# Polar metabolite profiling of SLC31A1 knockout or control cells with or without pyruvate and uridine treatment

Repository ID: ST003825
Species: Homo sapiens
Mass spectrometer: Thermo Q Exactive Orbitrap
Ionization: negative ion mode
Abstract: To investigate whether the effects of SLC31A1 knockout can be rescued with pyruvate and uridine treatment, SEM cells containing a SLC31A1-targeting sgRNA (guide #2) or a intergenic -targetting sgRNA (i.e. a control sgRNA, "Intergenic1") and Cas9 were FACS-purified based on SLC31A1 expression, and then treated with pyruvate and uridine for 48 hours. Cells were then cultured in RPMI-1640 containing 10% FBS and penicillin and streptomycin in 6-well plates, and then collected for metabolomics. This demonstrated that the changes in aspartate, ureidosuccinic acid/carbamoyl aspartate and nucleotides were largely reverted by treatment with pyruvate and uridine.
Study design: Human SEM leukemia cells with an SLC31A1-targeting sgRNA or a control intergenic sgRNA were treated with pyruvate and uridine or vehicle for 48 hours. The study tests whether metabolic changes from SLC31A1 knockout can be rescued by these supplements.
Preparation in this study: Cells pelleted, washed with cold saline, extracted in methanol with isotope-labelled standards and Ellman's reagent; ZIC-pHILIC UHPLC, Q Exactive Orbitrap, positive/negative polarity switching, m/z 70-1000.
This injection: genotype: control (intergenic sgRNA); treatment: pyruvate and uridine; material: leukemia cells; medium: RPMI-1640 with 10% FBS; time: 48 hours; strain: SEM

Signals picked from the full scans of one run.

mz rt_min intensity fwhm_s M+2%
94.981 0.12 2.9e6 4 -
94.981 0.24 2.8e6 7 -
94.981 0.67 2.9e6 20 -
94.981 0.86 2.9e6 19 -
94.981 1.06 3.0e6 11 -
94.981 1.35 3.0e6 5 -
94.981 1.50 3.0e6 9 -
885.556 1.50 2.2e6 9 24
283.264 1.54 5.0e6 9 -
333.014 1.55 1.1e7 12 17
306.986 1.55 8.9e6 10 8
255.233 1.55 6.8e6 9 1
350.976 1.55 5.4e6 10 8
242.013 1.55 5.1e6 8 4
847.007 1.55 3.5e6 7 27
152.989 1.55 2.0e6 37 -
422.997 1.57 9.5e7 9 8
379.007 1.57 9.0e7 10 8
226.018 1.57 3.2e7 28 5
332.006 1.57 1.9e6 9 -
364.987 1.57 1.7e6 10 11
153.997 1.57 2.6e7 37 5
374.246 1.62 1.9e6 10 -
547.963 1.84 2.5e6 19 45
94.981 1.87 3.2e6 28 -
157.123 2.02 2.2e6 37 -
302.061 2.04 1.8e6 25 7
94.981 2.07 3.4e6 18 -
346.051 2.07 3.2e6 23 -
155.986 2.24 8.3e6 10 32
646.988 2.24 3.4e6 18 -
161.036 2.24 2.3e6 13 -
129.056 2.27 3.6e6 13 -
135.056 2.29 1.2e8 12 -
165.067 2.29 7.3e6 18 -
237.052 2.29 5.9e6 6 2
461.041 2.29 2.3e6 15 6
151.051 2.29 1.7e6 12 -
121.041 2.32 3.6e6 24 -
149.036 2.32 2.3e6 23 -
381.981 2.32 1.8e6 14 -
147.020 2.39 2.3e6 16 -
94.981 2.47 3.2e6 6 -
170.001 2.49 5.1e6 18 -
171.999 2.49 1.7e6 17 -
94.981 2.57 3.3e6 11 -
364.061 2.57 1.7e6 27 -
180.988 2.59 2.7e6 79 -
178.992 2.69 6.0e7 80 -
148.994 2.69 5.3e7 82 5
222.982 2.69 1.3e7 61 -
446.972 2.69 1.1e7 56 -
161.989 2.69 1.9e6 79 -
120.999 2.72 1.4e7 82 -
122.007 2.72 3.6e6 72 5
136.060 2.74 2.6e6 15 -
447.975 2.82 2.1e6 48 -
410.960 2.92 8.0e6 24 -
319.970 2.99 2.2e6 21 -
169.992 2.99 6.8e6 61 -
164.989 2.99 4.0e6 102 -
193.008 3.02 1.5e7 193 -
150.002 3.02 5.1e6 85 -
170.010 3.02 4.3e6 22 -
381.970 3.02 3.6e6 30 -
460.905 3.02 2.5e6 30 -
124.994 3.02 2.3e6 7 -
138.020 3.02 2.1e6 52 -
167.994 3.02 1.7e6 19 -
147.020 3.07 3.0e6 62 -
458.909 3.09 1.4e7 28 -
365.975 3.09 8.3e6 31 -
110.991 3.09 2.9e6 12 -
426.938 3.19 1.2e8 44 12
126.968 3.19 1.0e7 18 -
292.965 3.19 8.7e6 56 -
338.958 3.19 6.5e6 50 -
135.056 3.21 1.0e7 24 -
142.963 3.21 1.7e6 43 -
274.984 3.23 1.9e6 28 -
110.991 3.24 6.6e6 4 -
186.957 3.24 5.2e6 66 -
153.993 3.24 4.0e6 13 -
154.963 3.26 2.6e7 72 -
382.947 3.26 2.6e6 44 16
395.020 3.28 2.4e6 6 -
123.999 3.29 1.8e6 9 -
129.019 3.31 1.7e7 7 -
110.991 3.31 1.1e7 7 -
153.993 3.34 5.6e6 6 -
111.009 3.34 2.8e6 16 -
101.024 3.34 2.0e6 19 -
106.996 3.34 1.7e6 7 -
185.964 3.36 3.8e6 57 -
156.959 3.36 3.0e6 53 -
99.009 3.38 1.8e6 21 -
155.966 3.41 2.2e6 52 -
153.067 3.41 2.1e6 40 -
184.961 3.43 5.4e7 68 -
228.951 3.43 8.1e6 50 -
